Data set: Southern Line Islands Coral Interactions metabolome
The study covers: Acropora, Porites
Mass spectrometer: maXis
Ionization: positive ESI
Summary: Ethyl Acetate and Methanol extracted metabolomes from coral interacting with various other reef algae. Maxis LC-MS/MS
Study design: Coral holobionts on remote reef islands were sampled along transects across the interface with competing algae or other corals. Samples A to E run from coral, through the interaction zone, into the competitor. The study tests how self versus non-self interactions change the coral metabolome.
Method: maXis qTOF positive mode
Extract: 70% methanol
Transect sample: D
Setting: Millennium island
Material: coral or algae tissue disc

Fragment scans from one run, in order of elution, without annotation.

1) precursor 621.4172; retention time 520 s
TALL (>30%): [181.0853	225.0821	230.1325	249.1132	619.3162	619.3825	619.4185	619.4644	619.4963	621.4172]

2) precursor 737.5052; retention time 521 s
TALL (>30%): [123.0471	233.1829	335.1714	376.3443	506.7833	698.3292	702.9442	735.4705	735.9957	737.5017]

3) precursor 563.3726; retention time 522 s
TALL (>30%): [158.9630	226.9478	249.1074	309.1739	349.1909	447.3654	561.3535	561.4091	561.4374	563.3794]

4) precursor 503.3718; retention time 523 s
TALL (>30%): [135.1191	276.8220	485.4087	501.3792]
MEDIUM (5-30%): [137.0554	193.1919	219.1418	261.1811	334.2821	444.7304]

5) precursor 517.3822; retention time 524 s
TALL (>30%): [99.0831	135.1145	156.1080	195.1026	331.0857	389.2991	429.3765	457.3687	515.3118	515.3748]

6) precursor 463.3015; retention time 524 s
TALL (>30%): [193.0830	443.3406	463.3029]
MEDIUM (5-30%): [158.9532	226.9498	253.0719	399.3614	405.3257	461.2148	461.2718]

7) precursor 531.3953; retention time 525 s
TALL (>30%): [123.0386	123.0791	303.1150	321.1410	321.1980	399.2977	468.2870	528.4006	529.4216	531.3997]

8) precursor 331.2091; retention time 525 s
TALL (>30%): [109.0615	120.0806	125.0958	139.1111	231.1335	265.1134	329.2268	331.2094]
MEDIUM (5-30%): [198.1333	226.7429]

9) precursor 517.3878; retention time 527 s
TALL (>30%): [97.1059	226.9555	251.1281	302.1486	339.2067	426.9594	514.5378	515.3745	515.4056	517.3815]

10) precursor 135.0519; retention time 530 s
TALL (>30%): [120.0775	121.0875]
MEDIUM (5-30%): [106.0499	106.0642	107.0668	121.1054]

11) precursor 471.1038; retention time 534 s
TALL (>30%): [116.0523	172.1138]
MEDIUM (5-30%): [123.0798	125.0578	128.1384	140.9859	173.1168	199.1010	361.1532	471.1048]

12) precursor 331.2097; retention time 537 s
TALL (>30%): [147.0812	198.1220	205.1047	243.1126	245.0966	273.2010	329.1953	331.2074]
MEDIUM (5-30%): [157.0916	162.1000]

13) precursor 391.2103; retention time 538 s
TALL (>30%): [389.2492	389.3000]
MEDIUM (5-30%): [121.1011	131.0869	165.0914	253.0967	259.0908	296.7652	335.1863	389.1687]

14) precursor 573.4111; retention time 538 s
TALL (>30%): [158.9579	255.1272	283.1522	288.9149	389.2590	403.3104	504.3537	571.4387	571.4775	573.4062]

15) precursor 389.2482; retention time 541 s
TALL (>30%): [389.2483]
MEDIUM (5-30%): [111.0787	123.0785	149.0193	289.2238	326.2224	331.1853	333.9788	371.2304	387.2429]

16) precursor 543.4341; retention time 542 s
TALL (>30%): [175.0231	375.2254	431.3459	486.4066	541.4216	543.4369]
MEDIUM (5-30%): [158.9559	335.2275	337.1762	509.8331]

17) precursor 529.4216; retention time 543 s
TALL (>30%): [291.1559	485.4057	526.3298	529.4241]
MEDIUM (5-30%): [137.0880	151.0371	205.0793	299.0640	333.1677	418.2982]

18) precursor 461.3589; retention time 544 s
TALL (>30%): [115.0700	165.0965	215.0947	237.1117	363.2172	373.3297	403.2610	443.3529	459.3469	461.3583]

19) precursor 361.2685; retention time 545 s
TALL (>30%): [179.1426]
MEDIUM (5-30%): [123.1314	137.0602	137.0942	137.1348	139.0737	143.0615	151.1131	211.1490	359.2259]

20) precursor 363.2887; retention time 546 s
TALL (>30%): [99.0516	123.0791	149.1308	157.0247	158.9642	163.1512	179.1397	184.0874	293.1671	361.2347]

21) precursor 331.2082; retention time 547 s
TALL (>30%): [123.1138	264.7185	331.2058]
MEDIUM (5-30%): [133.0244	197.1151	206.1183	215.0597	278.1849	285.1493	293.1837]

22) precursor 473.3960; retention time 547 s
TALL (>30%): [471.3765	473.3914]
MEDIUM (5-30%): [133.9788	163.0697	177.1279	217.1605	375.2908	385.3004	471.3115	471.3704]

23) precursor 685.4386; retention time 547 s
TALL (>30%): [175.1310	226.9494	347.2122	427.2977	449.4061	625.4597	631.1869	682.5333	683.3615	683.5045]

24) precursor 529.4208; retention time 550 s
TALL (>30%): [527.4117	529.4229]
MEDIUM (5-30%): [103.8927	179.0639	251.1315	291.1898	315.1485	359.2637	513.3984	527.3359]

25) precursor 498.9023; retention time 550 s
TALL (>30%): [158.9594	226.9482	496.2795	496.5398	497.3335	497.3645]
MEDIUM (5-30%): [112.1256	123.0827	151.1178	325.0223]

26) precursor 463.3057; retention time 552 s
TALL (>30%): [109.0990	150.1432	179.0677	193.0802	247.1263	251.1347	339.0129	461.2088	461.2914	461.3198]

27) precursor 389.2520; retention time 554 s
TALL (>30%): [387.2398	389.2505]
MEDIUM (5-30%): [114.9782	149.1282	189.1278	202.0779	207.1454	235.1116	331.1765	387.2720]

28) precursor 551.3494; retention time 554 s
TALL (>30%): [95.0888	121.0620	123.1167	219.2125	248.2135	265.1073	548.3486	548.4279	549.4490	551.3466]

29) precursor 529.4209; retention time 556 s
TALL (>30%): [529.4212]
MEDIUM (5-30%): [95.0869	124.1227	213.0477	305.2362	328.8518	347.2234	459.1245	486.2178	526.3396]

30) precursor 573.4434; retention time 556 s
TALL (>30%): [115.0807	261.1075	392.8774	485.4254	487.4144	553.6478	571.3812	571.4402	571.4756	573.4509]
